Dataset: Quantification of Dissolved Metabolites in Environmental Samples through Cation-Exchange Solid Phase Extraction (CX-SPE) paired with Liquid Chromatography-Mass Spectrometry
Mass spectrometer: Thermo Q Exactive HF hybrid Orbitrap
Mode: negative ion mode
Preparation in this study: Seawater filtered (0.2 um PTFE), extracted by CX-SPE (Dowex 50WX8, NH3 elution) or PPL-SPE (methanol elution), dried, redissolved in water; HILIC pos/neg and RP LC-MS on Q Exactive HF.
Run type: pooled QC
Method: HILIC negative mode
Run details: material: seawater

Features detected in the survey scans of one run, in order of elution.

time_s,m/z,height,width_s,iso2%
446,84.019,8.7e4,11,-
446,137.046,5.3e4,13,-
447,172.007,1.5e5,11,-
447,136.942,3.6e4,82,-
448,61.017,9.5e4,7,-
448,61.010,5.0e4,8,-
448,126.986,4.7e4,12,-
449,193.050,1.3e5,13,-
449,149.060,6.1e4,15,-
449,130.050,4.5e4,18,-
449,162.030,3.9e4,86,-
449,74.961,3.6e4,13,-
450,122.035,2.8e5,9,-
450,175.062,2.5e5,6,-
450,189.078,2.0e5,13,-
450,93.008,1.8e5,12,-
450,198.078,1.8e5,8,-
450,96.056,1.6e5,47,-
450,149.046,1.6e5,13,-
450,134.072,1.3e5,6,-
450,210.079,1.1e5,5,-
450,69.008,7.6e4,12,-
450,158.047,7.0e4,7,-
450,140.046,6.3e4,36,-
450,378.146,5.5e4,9,-
450,76.003,5.3e4,13,-
450,146.055,5.3e4,13,-
450,178.062,5.0e4,11,-
450,172.071,4.8e4,22,-
450,237.090,4.7e4,19,-
450,197.083,4.3e4,13,-
450,84.044,4.2e4,18,-
450,159.030,4.0e4,20,-
452,61.010,4.3e4,9,-
452,259.937,4.2e4,33,-
453,257.940,1.3e5,18,-
453,94.029,9.3e4,22,-
453,136.936,5.3e4,55,-
453,107.037,4.8e4,14,-
453,115.050,4.1e4,28,-
453,203.057,3.8e4,12,-
453,172.051,3.6e4,7,-
454,61.004,5.1e4,13,-
454,178.996,3.6e4,15,-
457,419.187,4.6e4,37,-
458,137.024,2.4e5,11,-
458,61.027,5.1e4,7,-
458,95.984,4.2e4,6,-
459,152.986,1.6e5,9,-
459,61.010,3.7e4,20,-
459,93.034,2.1e5,27,-
461,122.035,1.6e5,6,-
461,193.073,4.0e4,8,-
462,123.970,1.2e5,13,-
462,292.105,6.9e4,37,-
462,101.035,4.1e4,150,-
463,93.972,4.9e4,33,-
464,212.132,6.0e4,33,-
464,127.896,4.6e4,16,-
465,122.035,1.4e5,4,-
465,203.083,1.4e5,11,-
465,61.018,7.3e4,10,-
465,203.489,5.7e4,14,-
465,116.034,4.3e4,27,-
466,143.071,5.7e4,116,-
467,61.027,5.6e4,27,-
468,79.956,2.3e5,4,-
468,146.965,1.4e5,85,-
468,119.034,8.3e4,65,-
468,194.973,5.6e4,9,-
469,250.037,2.0e5,226,-
469,146.045,1.4e5,43,-
469,395.092,3.9e4,52,-
470,90.009,1.9e5,6,-
470,122.035,1.7e5,4,-
470,198.079,1.5e5,6,-
470,108.019,1.1e5,6,-
470,202.073,9.8e4,6,-
470,216.089,9.0e4,6,-
470,158.047,6.8e4,6,-
470,115.029,4.9e4,17,-
470,199.062,4.7e4,12,-
470,218.105,4.2e4,13,-
470,201.089,4.1e4,4,-
470,117.045,4.0e4,12,-
470,120.020,4.0e4,35,-
470,243.100,3.9e4,19,-
471,126.030,3.7e4,8,-
472,79.956,2.4e5,7,-
472,61.001,1.7e5,5,-
472,166.014,4.7e4,7,-
474,94.963,5.7e4,73,-
475,137.986,1.9e5,10,-
475,210.932,1.9e5,68,-
475,109.991,6.1e4,25,-
475,259.937,4.2e4,27,-
478,78.966,2.3e5,263,-
478,212.131,5.5e4,10,-
478,288.910,8.1e4,29,-
478,61.018,7.9e4,6,-
481,79.956,2.2e5,11,-
481,167.053,1.5e5,54,-
481,267.074,1.2e5,14,-
481,94.997,5.6e4,38,-
481,209.934,4.2e4,19,-
481,268.902,3.9e4,36,-
482,168.058,1.3e5,252,-
482,200.986,7.9e4,16,-
482,166.093,4.1e4,230,-
482,379.139,4.1e4,46,-
483,233.925,6.7e4,46,-
483,366.036,4.3e4,45,-
483,287.912,3.8e4,20,-
484,199.098,6.0e4,37,-
484,288.059,5.9e4,38,-
484,193.073,4.5e4,10,-
485,61.017,1.5e5,12,-
486,116.959,4.5e4,17,-
486,157.012,4.2e4,22,-
487,118.050,5.6e4,38,-
488,174.962,4.9e4,69,-
489,82.960,3.6e4,42,-
490,310.903,5.5e4,34,-
490,119.946,5.4e4,6,-
491,61.002,2.1e5,5,-
491,69.008,6.8e4,12,-
491,104.025,4.3e4,8,-
491,132.029,4.0e4,17,-
491,227.497,3.8e4,5,-
492,174.954,2.0e5,75,-
493,125.899,6.1e4,32,-
493,142.040,4.0e4,7,-
493,177.041,3.8e4,7,-
494,80.916,1.7e5,3,-
494,292.892,5.4e4,37,-
495,93.045,3.0e5,11,-
495,114.935,2.3e5,18,-
495,286.913,2.0e5,79,-
495,194.906,8.7e4,59,-
495,202.991,8.6e4,14,-
495,212.133,5.7e4,23,-
495,377.984,4.3e4,55,-
496,234.922,4.7e4,37,-
496,138.022,2.3e5,11,-
496,148.113,3.7e4,22,-
497,201.113,7.7e4,15,-
498,139.975,4.1e4,62,-
499,79.956,2.4e5,28,-
499,190.002,7.2e4,22,-
500,115.076,1.3e5,70,-
500,165.894,1.2e5,15,-
500,190.073,1.2e5,13,-
500,107.037,3.9e4,6,-
501,292.006,1.4e5,15,-
501,163.896,1.1e5,16,-
501,257.734,6.5e4,11,-
501,189.983,6.0e4,11,-
501,314.850,5.1e4,11,-
502,184.823,2.3e5,10,-
502,301.889,1.5e5,13,-
502,61.036,7.1e4,28,-
502,333.860,6.0e4,10,-
502,312.852,5.5e4,12,-
502,227.494,5.3e4,70,-
502,120.908,4.0e4,10,-
503,180.827,2.3e5,10,-
503,290.008,1.3e5,15,-
503,253.884,1.2e5,12,-
503,301.684,1.2e5,9,-
503,255.882,1.1e5,12,-
503,169.849,1.1e5,12,-
503,256.880,7.6e4,12,-
503,269.961,6.4e4,12,-
503,61.004,6.1e4,4,-
503,61.009,4.8e4,37,-
503,267.963,4.4e4,10,-
503,334.857,3.8e4,12,-
504,303.682,1.4e5,9,-
504,167.053,1.4e5,39,-
504,305.680,8.5e4,9,-
504,167.851,6.8e4,13,-
504,408.840,5.9e4,9,-
504,91.039,3.6e4,15,-
505,144.056,3.2e5,4,-
505,198.079,3.1e5,4,-
505,189.078,2.9e5,4,-
505,172.062,2.8e5,4,-
505,135.067,2.7e5,4,-
505,119.024,2.7e5,4,-
505,225.090,2.7e5,6,-
505,162.067,2.6e5,6,-
505,216.089,2.6e5,6,-
505,185.083,2.5e5,5,-
505,179.057,2.4e5,6,-
505,183.067,2.2e5,6,-
505,210.079,2.1e5,6,-
505,201.078,2.0e5,4,-
505,202.073,1.9e5,5,-
505,133.040,1.9e5,9,-
505,222.765,1.8e5,10,-
505,156.056,1.7e5,9,-
505,174.067,1.7e5,6,-
505,224.763,1.7e5,7,-
505,160.051,1.7e5,7,-
505,156.996,1.7e5,4,-
505,239.106,1.6e5,4,-
505,174.078,1.6e5,7,-
505,160.062,1.5e5,7,-
505,235.122,1.5e5,4,-
505,161.046,1.5e5,4,-
505,116.024,1.5e5,7,-
505,158.072,1.5e5,8,-
505,139.965,1.5e5,5,-
505,191.094,1.4e5,4,-
505,237.090,1.4e5,6,-
505,155.036,1.4e5,6,-
505,228.070,1.3e5,6,-
505,135.056,1.3e5,6,-
505,89.014,1.3e5,12,-
505,169.052,1.2e5,5,-
505,203.094,1.2e5,7,-
505,161.083,1.2e5,10,-
505,228.089,1.2e5,7,-
505,158.047,1.1e5,11,-
505,252.101,9.9e4,6,-
505,224.094,9.8e4,4,-
505,242.105,9.2e4,7,-
505,230.105,8.7e4,7,-
505,199.074,8.7e4,7,-
505,220.767,8.6e4,8,-
505,188.094,8.6e4,9,-
505,176.083,8.3e4,21,-
505,204.089,8.2e4,7,-
505,199.062,8.1e4,10,-
505,151.062,8.0e4,7,-
505,255.101,7.8e4,5,-
505,178.062,7.7e4,13,-
505,142.040,7.7e4,9,-
505,178.815,7.4e4,20,-
505,159.031,7.4e4,5,-
505,115.029,7.4e4,12,-
505,243.100,7.3e4,12,-
505,229.085,7.2e4,7,-
505,240.089,6.7e4,7,-
505,218.105,6.4e4,10,-
505,151.051,6.4e4,11,-
505,158.035,6.3e4,13,-
505,241.085,6.2e4,9,-
505,200.058,6.1e4,8,-
505,203.057,6.1e4,6,-
505,392.820,5.4e4,6,-
505,390.823,5.4e4,5,-
505,176.094,5.4e4,12,-
505,180.813,3.9e4,11,-
505,225.077,3.8e4,55,-
506,331.862,7.9e4,9,-
506,95.060,5.4e4,9,-
506,410.838,4.8e4,11,-
506,208.043,4.7e4,42,-
506,88.003,4.2e4,15,-
506,218.896,4.0e4,6,-
507,259.732,5.6e4,12,-
507,136.877,4.9e4,15,-
507,118.911,4.6e4,11,-
507,146.082,4.3e4,13,-
508,303.887,1.6e5,14,-
508,302.008,9.9e4,9,-
509,300.010,1.0e5,9,-
509,138.875,5.8e4,16,-
510,61.027,6.0e4,17,-
511,66.009,2.8e5,4,-
511,107.024,2.0e5,10,-
511,108.019,1.6e5,4,-
511,108.056,1.2e5,9,-
511,102.055,1.2e5,241,-
511,69.008,1.0e5,22,-
511,76.987,8.9e4,10,-
511,76.003,7.0e4,15,-
511,98.035,6.5e4,18,-
511,79.029,6.3e4,5,-
511,94.004,5.8e4,11,-
511,84.027,5.5e4,20,-
511,115.014,4.4e4,19,-
511,200.058,4.0e4,21,-
511,108.032,3.8e4,6,-
512,116.071,1.1e5,15,-
512,138.019,9.6e4,54,-
512,113.035,8.7e4,23,-
512,212.131,5.7e4,23,-
513,242.079,1.5e5,10,-
513,176.817,4.4e4,21,-
513,234.042,4.3e4,30,-
514,256.087,2.7e5,156,-
514,124.121,6.6e4,16,-
514,395.091,3.6e4,13,-
514,337.332,3.6e4,28,-
515,121.040,1.4e5,5,-
515,94.997,5.8e4,42,-
515,115.050,4.7e4,9,-
515,154.062,4.0e4,28,-
515,198.954,4.0e4,21,-
515,180.078,3.9e4,10,-
516,162.078,7.6e4,8,-
516,123.067,4.9e4,21,-
516,124.001,4.8e4,28,-
516,188.057,4.7e4,14,-
517,194.940,9.1e4,52,-
518,146.965,1.2e5,26,-
518,174.962,7.3e4,46,-
518,95.984,4.1e4,12,-
519,152.002,2.0e5,11,-
521,207.050,5.0e4,44,-
521,94.997,4.8e4,13,-
522,114.935,2.1e5,119,-
522,188.939,9.9e4,45,-
522,310.903,8.2e4,47,-
522,136.936,6.9e4,42,-
522,151.025,6.8e4,13,-
522,153.039,5.7e4,11,-
522,150.022,5.0e4,18,-
522,421.170,4.2e4,20,-
522,364.890,3.7e4,24,-
523,90.009,2.3e5,5,-
523,93.008,1.6e5,5,-
523,176.046,3.7e4,8,-
524,150.042,8.5e4,12,-
525,61.004,4.7e4,17,-
526,200.986,5.1e4,18,-
528,157.086,3.7e4,21,-
529,61.001,2.9e5,4,-
529,149.046,1.4e5,10,-
529,125.035,1.3e5,6,-
529,150.030,6.4e4,6,-
529,84.019,5.9e4,17,-
529,94.004,4.8e4,3,-
529,137.046,4.2e4,28,-
529,148.062,4.2e4,16,-
529,169.993,3.6e4,6,-
529,210.060,1.6e5,23,-
529,116.034,8.7e4,9,-
529,183.992,5.4e4,12,-
529,93.019,3.9e4,24,-
529,119.946,3.6e4,23,-
530,293.115,1.8e5,14,-
530,212.018,6.4e4,39,-
530,94.963,5.6e4,39,-
530,156.066,4.8e4,45,-
531,145.983,3.7e4,37,-
532,272.019,1.6e5,225,-
532,312.012,1.1e5,50,-
532,152.020,5.8e4,11,-
533,71.013,8.2e4,40,-
533,61.036,7.0e4,12,-
533,471.944,3.9e4,101,-
534,61.996,3.0e5,58,-
534,125.899,7.1e4,34,-
534,153.030,3.6e4,16,-
535,222.965,9.1e4,12,-
535,311.953,5.0e4,13,-
535,212.876,4.1e4,38,-
535,199.961,3.7e4,6,-
536,214.081,1.8e5,358,-
536,159.968,9.8e4,10,-
536,134.072,9.7e4,17,-
536,105.018,7.0e4,12,-
536,138.986,6.6e4,10,-
536,123.019,6.2e4,19,-
536,123.067,4.8e4,13,-
536,151.051,4.4e4,8,-
536,243.100,4.3e4,13,-
536,93.972,4.1e4,51,-
537,166.957,8.3e4,123,-
537,210.079,7.6e4,24,-
537,110.043,6.2e4,33,-
537,204.089,6.2e4,16,-
537,94.996,5.6e4,24,-
537,212.134,5.3e4,16,-
537,217.108,4.9e4,10,-
537,162.030,4.9e4,38,-
537,148.113,4.5e4,41,-
537,158.035,4.5e4,9,-
537,205.073,4.4e4,14,-
537,199.062,4.3e4,12,-
537,211.074,4.2e4,20,-
538,61.998,7.2e4,24,-
538,171.102,4.8e4,34,-
538,389.930,4.5e4,8,-
539,61.027,6.6e4,50,-
539,94.963,5.7e4,6,-
539,172.070,3.7e4,14,-
540,79.956,2.9e5,40,-
540,66.009,1.7e5,10,-
540,141.001,1.1e5,208,-
540,349.075,5.7e4,12,-
540,61.010,5.6e4,20,-
540,176.057,3.9e4,17,-
541,61.010,5.9e4,38,-
541,188.057,4.9e4,28,-
541,113.060,4.7e4,33,-
541,132.020,3.6e4,10,-
